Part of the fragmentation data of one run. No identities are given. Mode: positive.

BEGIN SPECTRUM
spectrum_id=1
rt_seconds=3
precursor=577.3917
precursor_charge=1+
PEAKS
240.9817 (60.4)
254.9614 (100.0)
254.9975 (63.3)
256.9770 (36.5)
268.9769 (53.4)
272.9721 (28.6)
274.9879 (29.8)
325.0756 (67.0)
339.0913 (35.7)
409.1682 (46.7)
END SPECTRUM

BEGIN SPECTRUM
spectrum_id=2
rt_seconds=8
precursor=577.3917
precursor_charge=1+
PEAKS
240.9816 (66.1)
254.9619 (100.0)
254.9981 (52.6)
256.9770 (31.7)
268.9766 (46.6)
272.9710 (22.8)
274.9870 (25.5)
325.0750 (57.8)
339.0894 (25.9)
409.1676 (40.4)
END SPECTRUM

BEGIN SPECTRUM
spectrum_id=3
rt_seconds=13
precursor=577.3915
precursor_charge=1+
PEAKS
240.9817 (63.8)
254.9612 (100.0)
254.9975 (69.7)
256.9767 (54.8)
268.9769 (51.4)
270.9930 (27.4)
274.9864 (26.9)
325.0748 (69.0)
339.0912 (30.6)
409.1692 (48.0)
END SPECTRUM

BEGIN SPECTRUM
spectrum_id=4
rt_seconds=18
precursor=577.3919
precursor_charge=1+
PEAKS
240.9822 (57.7)
254.9615 (100.0)
254.9975 (57.8)
256.9767 (34.0)
268.9769 (45.5)
274.9883 (32.5)
325.0753 (70.3)
339.0916 (35.4)
409.1686 (50.9)
493.2634 (27.6)
END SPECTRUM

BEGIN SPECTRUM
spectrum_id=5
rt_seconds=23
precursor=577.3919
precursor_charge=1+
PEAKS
240.9818 (55.4)
254.9613 (100.0)
254.9975 (51.0)
256.9770 (30.0)
268.9769 (31.2)
270.9915 (28.3)
325.0751 (67.6)
339.0909 (31.5)
409.1676 (49.1)
493.2621 (24.1)
END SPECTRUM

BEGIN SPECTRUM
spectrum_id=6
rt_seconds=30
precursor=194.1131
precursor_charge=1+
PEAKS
107.0482 (6.4)
135.0431 (64.1)
176.1171 (9.4)
188.9233 (7.6)
194.1158 (100.0)
END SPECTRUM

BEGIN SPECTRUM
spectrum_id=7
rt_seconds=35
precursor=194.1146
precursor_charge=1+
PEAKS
107.0483 (4.0)
111.9677 (6.6)
129.9781 (3.3)
135.0432 (58.5)
170.9719 (2.7)
188.9235 (5.3)
194.1140 (100.0)
END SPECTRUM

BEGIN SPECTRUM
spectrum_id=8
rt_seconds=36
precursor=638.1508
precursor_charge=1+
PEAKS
185.0407 (10.6)
192.0384 (7.3)
193.0455 (6.1)
306.0418 (24.8)
355.0977 (100.0)
END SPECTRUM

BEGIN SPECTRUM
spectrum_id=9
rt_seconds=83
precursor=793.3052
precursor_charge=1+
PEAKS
107.0485 (12.1)
157.0464 (8.5)
391.1548 (100.0)
425.1386 (21.4)
END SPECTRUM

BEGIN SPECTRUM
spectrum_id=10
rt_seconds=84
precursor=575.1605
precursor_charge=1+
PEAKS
107.0484 (59.2)
150.9904 (12.6)
193.0006 (24.7)
208.9954 (41.8)
219.0162 (28.7)
237.0265 (26.1)
277.0211 (50.0)
295.0317 (69.4)
383.0624 (100.0)
441.1045 (21.3)
END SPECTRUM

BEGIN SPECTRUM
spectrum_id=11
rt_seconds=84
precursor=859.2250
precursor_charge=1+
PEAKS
107.0485 (43.3)
178.9776 (9.6)
206.9572 (13.2)
234.9884 (39.1)
292.9934 (100.0)
295.0243 (8.0)
323.0175 (34.7)
351.0352 (20.3)
399.0346 (21.6)
457.0761 (22.9)
END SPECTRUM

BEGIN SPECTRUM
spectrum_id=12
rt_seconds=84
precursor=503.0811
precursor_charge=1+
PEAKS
107.0484 (100.0)
158.9953 (5.9)
178.9776 (9.6)
196.9882 (4.2)
234.9884 (29.7)
292.9934 (49.6)
295.0243 (5.0)
323.0190 (10.0)
END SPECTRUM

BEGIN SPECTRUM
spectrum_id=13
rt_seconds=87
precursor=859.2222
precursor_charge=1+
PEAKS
107.0484 (38.8)
178.9780 (9.3)
206.9573 (13.2)
234.9886 (37.2)
292.9935 (100.0)
323.0172 (36.4)
351.0351 (17.9)
353.0279 (9.3)
399.0344 (22.8)
457.0762 (22.9)
END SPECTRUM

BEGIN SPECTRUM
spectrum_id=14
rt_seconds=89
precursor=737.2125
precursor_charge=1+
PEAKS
107.0484 (48.3)
158.9953 (100.0)
177.0057 (62.7)
219.0159 (39.3)
233.0317 (34.9)
275.0421 (50.0)
335.0618 (37.9)
353.0737 (62.9)
441.1036 (25.6)
469.1223 (27.6)
END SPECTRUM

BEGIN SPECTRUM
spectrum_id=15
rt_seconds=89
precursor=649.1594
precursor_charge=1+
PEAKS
98.9746 (23.3)
107.0483 (40.4)
158.9955 (100.0)
177.0058 (65.1)
219.0166 (39.3)
233.0317 (27.8)
275.0422 (43.2)
335.0622 (39.0)
353.0734 (71.9)
441.1049 (20.7)
END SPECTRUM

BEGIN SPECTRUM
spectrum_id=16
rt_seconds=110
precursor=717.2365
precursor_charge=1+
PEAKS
107.0484 (59.7)
129.0305 (5.2)
171.0616 (70.5)
185.0407 (16.4)
301.0710 (8.9)
309.0920 (12.2)
333.1134 (10.1)
439.1546 (100.0)
END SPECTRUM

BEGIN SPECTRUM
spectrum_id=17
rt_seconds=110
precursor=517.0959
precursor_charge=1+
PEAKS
107.0484 (100.0)
178.9781 (15.7)
190.9625 (6.8)
196.9886 (7.8)
234.9885 (52.1)
236.9834 (7.6)
252.9983 (5.4)
289.0351 (10.6)
292.9934 (94.5)
323.0194 (10.3)
END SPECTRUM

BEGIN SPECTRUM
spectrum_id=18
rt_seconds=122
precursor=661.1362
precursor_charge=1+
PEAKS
107.0484 (53.8)
174.9676 (63.9)
188.9826 (10.7)
198.9672 (11.5)
216.9780 (74.4)
230.9937 (12.2)
258.9881 (19.8)
276.9985 (52.4)
295.0092 (19.3)
393.0453 (100.0)
END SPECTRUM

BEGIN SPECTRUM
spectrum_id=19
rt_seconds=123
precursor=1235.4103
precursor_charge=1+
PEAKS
107.0484 (30.9)
245.0615 (65.5)
361.1081 (100.0)
629.2008 (86.4)
END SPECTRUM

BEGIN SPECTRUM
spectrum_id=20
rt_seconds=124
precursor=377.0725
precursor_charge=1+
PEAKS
98.9746 (43.5)
131.0006 (37.0)
158.9954 (36.4)
173.0109 (100.0)
177.0058 (40.1)
191.0213 (59.5)
201.0055 (44.3)
243.0860 (35.3)
257.0315 (32.0)
275.0418 (31.6)
END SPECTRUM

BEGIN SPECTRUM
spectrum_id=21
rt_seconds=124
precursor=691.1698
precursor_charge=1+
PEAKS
107.0484 (71.6)
173.0109 (100.0)
191.0213 (50.9)
201.0056 (67.7)
219.0159 (54.2)
233.0316 (64.3)
257.0315 (79.0)
275.0419 (87.5)
317.0523 (99.2)
377.0727 (74.2)
END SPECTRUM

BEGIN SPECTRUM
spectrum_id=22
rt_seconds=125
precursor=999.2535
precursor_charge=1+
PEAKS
107.0481 (6.1)
174.9682 (20.3)
185.0717 (6.5)
216.9779 (31.1)
276.9986 (15.2)
295.0093 (12.9)
352.7246 (7.1)
373.2809 (6.4)
393.0450 (100.0)
763.2438 (6.7)
END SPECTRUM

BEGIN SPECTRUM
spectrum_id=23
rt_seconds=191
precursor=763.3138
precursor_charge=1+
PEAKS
215.0578 (15.8)
219.0164 (32.0)
237.0266 (33.0)
341.0892 (12.8)
459.2036 (8.4)
497.2182 (8.9)
537.2486 (21.4)
555.2532 (17.9)
717.3101 (91.9)
763.3148 (100.0)
END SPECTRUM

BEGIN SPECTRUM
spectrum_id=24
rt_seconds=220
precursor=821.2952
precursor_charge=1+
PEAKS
234.9883 (21.6)
276.9986 (29.4)
339.0503 (10.6)
357.0609 (51.0)
517.1972 (9.9)
535.2118 (30.4)
553.2253 (23.0)
575.1891 (11.3)
697.2623 (62.8)
715.2726 (100.0)
END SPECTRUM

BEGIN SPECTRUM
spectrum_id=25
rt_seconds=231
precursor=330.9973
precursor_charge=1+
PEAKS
88.0210 (71.7)
107.0484 (69.8)
186.9802 (25.9)
201.9401 (72.5)
214.0272 (7.5)
224.9564 (4.8)
289.9709 (100.0)
END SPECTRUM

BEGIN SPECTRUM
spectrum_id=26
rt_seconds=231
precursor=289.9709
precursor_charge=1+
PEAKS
88.0210 (100.0)
107.0484 (79.3)
186.9801 (23.3)
201.9401 (62.6)
224.9570 (4.4)
289.9712 (23.0)
END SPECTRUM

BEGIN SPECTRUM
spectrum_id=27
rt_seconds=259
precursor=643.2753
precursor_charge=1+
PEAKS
195.0313 (7.9)
213.0423 (22.5)
215.0574 (17.8)
431.1719 (11.6)
583.2513 (33.2)
597.2695 (100.0)
601.2670 (40.3)
615.2825 (44.2)
624.2761 (8.0)
638.3018 (9.8)
END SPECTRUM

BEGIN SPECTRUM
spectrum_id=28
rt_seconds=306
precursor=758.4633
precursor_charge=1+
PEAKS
120.9652 (25.8)
124.9366 (18.2)
164.0074 (23.8)
167.9783 (35.7)
185.9895 (11.9)
437.2036 (17.7)
502.2271 (13.8)
617.4489 (18.7)
715.4258 (11.6)
758.4659 (100.0)
END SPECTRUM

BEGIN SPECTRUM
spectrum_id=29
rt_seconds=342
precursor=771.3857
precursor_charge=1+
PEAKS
230.9982 (5.6)
295.1475 (9.8)
297.1404 (9.9)
323.1410 (11.4)
325.1346 (13.1)
341.1518 (13.0)
343.1475 (17.0)
659.3967 (100.0)
END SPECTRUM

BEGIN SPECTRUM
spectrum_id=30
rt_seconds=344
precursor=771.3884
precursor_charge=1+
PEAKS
295.1465 (7.6)
297.1442 (5.5)
297.1642 (5.9)
323.1417 (9.8)
325.1360 (13.8)
341.1515 (13.2)
343.1470 (15.6)
659.3975 (100.0)
END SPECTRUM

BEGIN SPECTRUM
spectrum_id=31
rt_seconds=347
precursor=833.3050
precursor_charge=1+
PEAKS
295.1477 (7.1)
323.1390 (4.7)
403.0725 (40.6)
405.0710 (100.0)
489.1431 (5.9)
491.1570 (12.6)
493.1593 (6.5)
553.0812 (6.0)
555.0818 (20.9)
833.3068 (55.8)
END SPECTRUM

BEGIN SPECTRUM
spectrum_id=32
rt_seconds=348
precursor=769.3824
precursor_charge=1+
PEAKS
213.0053 (6.7)
214.9841 (10.6)
229.0000 (25.8)
232.9944 (5.1)
247.0102 (9.4)
253.1005 (4.7)
295.1461 (26.6)
323.1408 (28.8)
341.1514 (34.7)
657.3890 (100.0)
END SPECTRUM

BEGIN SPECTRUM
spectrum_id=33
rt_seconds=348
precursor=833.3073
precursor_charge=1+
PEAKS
295.1447 (4.3)
403.0717 (30.0)
405.0706 (100.0)
491.1554 (12.0)
493.1618 (7.4)
555.0796 (23.0)
833.3060 (53.9)
END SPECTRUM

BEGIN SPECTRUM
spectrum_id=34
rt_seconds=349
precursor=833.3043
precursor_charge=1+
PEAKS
126.1012 (5.0)
295.1467 (7.4)
403.0709 (30.0)
405.0704 (100.0)
434.1398 (4.7)
491.1568 (11.3)
553.0799 (8.4)
555.0800 (24.5)
659.0087 (5.6)
833.3056 (55.0)
END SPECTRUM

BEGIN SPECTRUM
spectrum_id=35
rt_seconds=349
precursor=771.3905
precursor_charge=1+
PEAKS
295.1461 (10.6)
297.1413 (4.3)
297.1627 (5.4)
323.1405 (9.1)
325.1404 (11.6)
341.1514 (11.0)
343.1530 (14.6)
659.3965 (100.0)
END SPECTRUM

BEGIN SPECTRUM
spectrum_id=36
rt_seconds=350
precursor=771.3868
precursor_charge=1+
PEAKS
228.9998 (6.1)
230.9976 (4.6)
295.1463 (7.5)
297.1470 (8.8)
323.1412 (7.9)
325.1352 (11.6)
341.1515 (11.0)
343.1464 (12.7)
659.3967 (100.0)
END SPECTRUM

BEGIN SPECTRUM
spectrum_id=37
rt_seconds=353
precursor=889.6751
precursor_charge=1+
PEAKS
75.0258 (18.5)
77.0413 (19.1)
83.0852 (14.2)
91.0567 (83.8)
93.0360 (51.2)
105.0723 (19.3)
133.1033 (20.5)
147.1189 (100.0)
170.1353 (19.3)
217.1973 (19.9)
END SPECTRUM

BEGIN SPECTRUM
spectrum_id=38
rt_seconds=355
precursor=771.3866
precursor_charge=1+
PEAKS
228.9993 (7.2)
230.0003 (5.0)
230.9979 (6.1)
295.1470 (11.1)
297.1433 (7.5)
323.1418 (11.9)
325.1360 (11.6)
341.1528 (10.0)
343.1525 (12.7)
659.3962 (100.0)
END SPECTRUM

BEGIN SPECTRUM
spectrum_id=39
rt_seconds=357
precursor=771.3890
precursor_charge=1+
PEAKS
229.0000 (6.4)
229.9993 (5.7)
230.9969 (5.6)
295.1459 (8.3)
297.1434 (6.2)
323.1410 (10.9)
325.1350 (14.2)
341.1498 (11.0)
343.1451 (13.5)
659.3967 (100.0)
END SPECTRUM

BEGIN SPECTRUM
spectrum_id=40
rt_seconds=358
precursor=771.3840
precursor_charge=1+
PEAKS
229.0007 (6.6)
229.9997 (5.2)
230.9982 (5.5)
295.1461 (6.4)
297.1448 (9.1)
323.1422 (9.3)
325.1360 (10.9)
341.1506 (13.2)
343.1475 (16.6)
659.3959 (100.0)
END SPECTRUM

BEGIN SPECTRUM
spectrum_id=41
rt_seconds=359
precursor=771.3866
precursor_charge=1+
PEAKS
229.0000 (8.0)
230.0014 (5.1)
230.9974 (6.8)
295.1465 (9.3)
297.1418 (5.1)
323.1407 (10.2)
325.1364 (13.0)
341.1507 (10.4)
343.1476 (20.0)
659.3964 (100.0)
END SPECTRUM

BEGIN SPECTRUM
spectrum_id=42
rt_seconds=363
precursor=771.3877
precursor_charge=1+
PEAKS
228.9998 (7.1)
230.0007 (5.5)
230.9976 (6.7)
295.1461 (5.8)
297.1414 (5.6)
323.1399 (9.2)
325.1354 (13.8)
341.1523 (10.5)
343.1467 (13.1)
659.3958 (100.0)
END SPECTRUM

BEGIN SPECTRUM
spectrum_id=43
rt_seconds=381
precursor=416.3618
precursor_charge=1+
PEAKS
127.1107 (5.2)
150.0665 (25.8)
151.0743 (93.1)
152.0821 (6.2)
191.1053 (25.5)
416.3620 (100.0)
END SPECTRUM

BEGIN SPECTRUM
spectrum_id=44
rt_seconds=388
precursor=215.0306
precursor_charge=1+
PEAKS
173.0809 (4.9)
174.0888 (14.1)
192.0176 (100.0)
215.0338 (19.1)
END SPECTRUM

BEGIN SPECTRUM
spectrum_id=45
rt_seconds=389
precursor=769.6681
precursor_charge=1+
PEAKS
197.0101 (15.1)
213.0052 (23.2)
214.9844 (44.1)
229.0000 (100.0)
232.9947 (21.2)
247.0100 (31.2)
323.1402 (13.6)
341.1510 (15.3)
657.3887 (51.7)
769.6686 (86.5)
END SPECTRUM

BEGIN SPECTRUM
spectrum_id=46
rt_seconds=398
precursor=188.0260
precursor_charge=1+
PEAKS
105.9530 (7.8)
121.9654 (8.0)
123.9635 (100.0)
146.9793 (33.4)
146.9967 (20.1)
165.0072 (54.2)
175.0026 (4.4)
188.0227 (8.0)
END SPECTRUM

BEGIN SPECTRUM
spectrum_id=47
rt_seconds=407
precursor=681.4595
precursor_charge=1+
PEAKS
90.9762 (6.8)
262.2513 (14.9)
263.2552 (11.6)
613.4760 (100.0)
END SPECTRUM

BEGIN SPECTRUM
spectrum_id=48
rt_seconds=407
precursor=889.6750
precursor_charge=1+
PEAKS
75.0258 (25.7)
77.0414 (23.4)
91.0568 (85.0)
93.0360 (55.0)
105.0724 (39.2)
133.1034 (27.1)
147.1190 (100.0)
170.1352 (14.6)
217.1974 (17.1)
753.4349 (13.6)
END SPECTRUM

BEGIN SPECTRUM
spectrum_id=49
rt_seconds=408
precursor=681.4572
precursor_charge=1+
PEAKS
90.9760 (6.4)
134.9812 (7.0)
262.2509 (20.5)
263.2551 (13.2)
335.2547 (4.5)
496.2647 (5.6)
547.4753 (5.1)
569.4509 (6.9)
603.6913 (4.5)
613.4759 (100.0)
END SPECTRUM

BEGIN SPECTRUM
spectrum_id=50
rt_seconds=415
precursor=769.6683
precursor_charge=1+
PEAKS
197.0109 (13.8)
198.9895 (12.0)
213.0048 (33.2)
214.9843 (42.7)
229.0000 (100.0)
232.9945 (24.6)
247.0107 (40.6)
248.9897 (11.1)
657.3895 (32.6)
769.6675 (85.7)
END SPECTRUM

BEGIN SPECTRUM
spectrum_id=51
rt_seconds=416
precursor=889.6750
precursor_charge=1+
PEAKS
75.0258 (20.4)
77.0416 (21.4)
83.0851 (12.4)
91.0568 (88.3)
93.0360 (57.1)
105.0724 (35.5)
133.1034 (23.9)
147.1190 (100.0)
170.1349 (15.6)
217.1963 (21.0)
END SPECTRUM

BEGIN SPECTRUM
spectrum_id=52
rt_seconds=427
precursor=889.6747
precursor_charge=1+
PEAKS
75.0257 (22.1)
77.0415 (21.8)
79.0206 (15.3)
91.0568 (83.2)
93.0360 (54.2)
105.0724 (31.1)
133.1033 (18.2)
147.1189 (100.0)
170.1345 (13.4)
217.1972 (19.6)
END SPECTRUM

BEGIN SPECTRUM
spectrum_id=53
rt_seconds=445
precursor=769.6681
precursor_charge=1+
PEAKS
197.0102 (20.8)
198.9896 (10.0)
213.0051 (29.6)
214.9843 (39.6)
229.0000 (100.0)
232.9952 (18.9)
247.0100 (28.0)
248.9885 (9.9)
657.3887 (23.9)
769.6694 (89.7)
END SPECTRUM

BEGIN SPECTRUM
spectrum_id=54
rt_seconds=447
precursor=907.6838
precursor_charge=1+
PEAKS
171.0132 (18.6)
213.0040 (28.9)
214.9848 (41.5)
229.0001 (100.0)
232.9951 (20.4)
247.0106 (32.1)
254.9611 (22.1)
267.0884 (17.1)
433.2962 (57.3)
601.4818 (95.1)
END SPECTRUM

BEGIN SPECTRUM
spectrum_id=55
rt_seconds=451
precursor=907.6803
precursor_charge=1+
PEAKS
171.0126 (14.7)
197.0103 (20.7)
213.0051 (28.1)
214.9846 (27.7)
229.0001 (100.0)
232.9946 (16.6)
247.0106 (31.1)
307.2106 (14.1)
433.2960 (54.5)
601.4809 (77.7)
END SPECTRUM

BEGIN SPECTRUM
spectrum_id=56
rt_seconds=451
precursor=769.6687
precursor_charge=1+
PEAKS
197.0103 (14.0)
213.0050 (29.9)
214.9842 (45.4)
229.0000 (100.0)
230.9797 (10.6)
232.9948 (22.9)
247.0105 (31.9)
248.9899 (9.5)
657.3914 (19.1)
769.6692 (91.3)
END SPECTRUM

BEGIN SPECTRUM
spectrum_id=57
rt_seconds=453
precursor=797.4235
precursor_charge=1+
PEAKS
124.9368 (4.7)
156.9628 (17.6)
196.9948 (4.6)
301.2110 (8.1)
323.1942 (9.0)
451.2156 (15.8)
473.2003 (14.9)
729.4402 (100.0)
END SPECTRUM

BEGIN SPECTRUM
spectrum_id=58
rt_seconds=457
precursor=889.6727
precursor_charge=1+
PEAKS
75.0258 (19.9)
77.0413 (17.7)
91.0567 (79.6)
93.0360 (56.5)
105.0723 (30.3)
133.1033 (19.5)
147.1190 (100.0)
170.1353 (13.7)
217.1971 (21.7)
315.3040 (16.1)
END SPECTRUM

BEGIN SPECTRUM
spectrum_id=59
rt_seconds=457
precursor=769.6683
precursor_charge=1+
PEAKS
197.0101 (16.2)
198.9892 (12.0)
213.0049 (28.4)
214.9841 (47.5)
229.0000 (100.0)
232.9951 (23.3)
247.0108 (34.0)
248.9896 (12.4)
657.3900 (11.3)
769.6688 (98.5)
END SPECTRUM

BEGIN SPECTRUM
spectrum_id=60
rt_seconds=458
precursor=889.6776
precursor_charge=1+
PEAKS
75.0257 (23.4)
77.0415 (20.8)
83.0850 (14.9)
91.0568 (76.9)
93.0360 (46.5)
105.0724 (30.1)
133.1032 (19.8)
147.1189 (100.0)
170.1347 (13.1)
217.1968 (19.2)
END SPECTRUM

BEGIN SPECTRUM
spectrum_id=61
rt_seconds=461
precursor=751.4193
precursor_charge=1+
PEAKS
124.9366 (7.2)
156.9627 (24.0)
196.9935 (7.5)
323.1935 (33.3)
417.1741 (1.7)
451.2187 (15.4)
473.2006 (27.8)
596.4705 (3.5)
751.4230 (100.0)
END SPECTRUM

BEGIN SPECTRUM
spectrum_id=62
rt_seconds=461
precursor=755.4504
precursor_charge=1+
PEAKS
124.9367 (6.6)
156.9627 (20.0)
196.9939 (4.7)
323.1929 (6.5)
325.2092 (11.9)
453.2338 (5.6)
473.2011 (6.6)
475.2159 (11.4)
477.2315 (5.5)
755.4531 (100.0)
END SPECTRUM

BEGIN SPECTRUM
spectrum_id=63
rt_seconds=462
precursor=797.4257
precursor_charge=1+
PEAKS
156.9627 (15.0)
196.9940 (4.4)
301.2092 (10.3)
323.1931 (7.2)
451.2179 (14.7)
473.2014 (13.2)
729.4390 (100.0)
END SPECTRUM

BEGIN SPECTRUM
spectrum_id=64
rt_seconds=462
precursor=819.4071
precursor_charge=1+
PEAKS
156.9628 (17.7)
196.9937 (5.1)
323.1935 (20.0)
451.2186 (10.9)
473.2006 (20.7)
751.4226 (100.0)
END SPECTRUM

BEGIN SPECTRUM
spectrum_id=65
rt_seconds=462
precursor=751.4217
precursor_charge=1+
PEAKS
124.9366 (6.1)
156.9627 (23.2)
196.9935 (7.9)
323.1935 (33.2)
417.1754 (1.9)
451.2188 (15.2)
473.2007 (28.7)
751.4229 (100.0)
END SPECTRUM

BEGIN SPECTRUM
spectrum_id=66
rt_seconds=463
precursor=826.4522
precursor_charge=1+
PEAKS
86.0959 (4.7)
124.9365 (6.7)
167.9787 (24.1)
184.0722 (31.5)
185.9889 (6.1)
415.2192 (4.4)
437.2030 (15.2)
459.1844 (6.1)
502.2277 (9.5)
758.4653 (100.0)
END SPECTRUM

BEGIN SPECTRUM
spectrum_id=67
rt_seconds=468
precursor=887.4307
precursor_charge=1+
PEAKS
226.9387 (6.8)
313.2715 (9.8)
314.9537 (4.3)
329.1176 (4.1)
331.1322 (9.2)
333.1488 (100.0)
469.1403 (26.5)
573.4846 (11.4)
END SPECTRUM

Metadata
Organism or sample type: Cucumis melo
Acquired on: Q Exactive
Material: seed radicle
Treatment: TasA
Data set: Bacterized roots 3 (missing samples)
MassIVE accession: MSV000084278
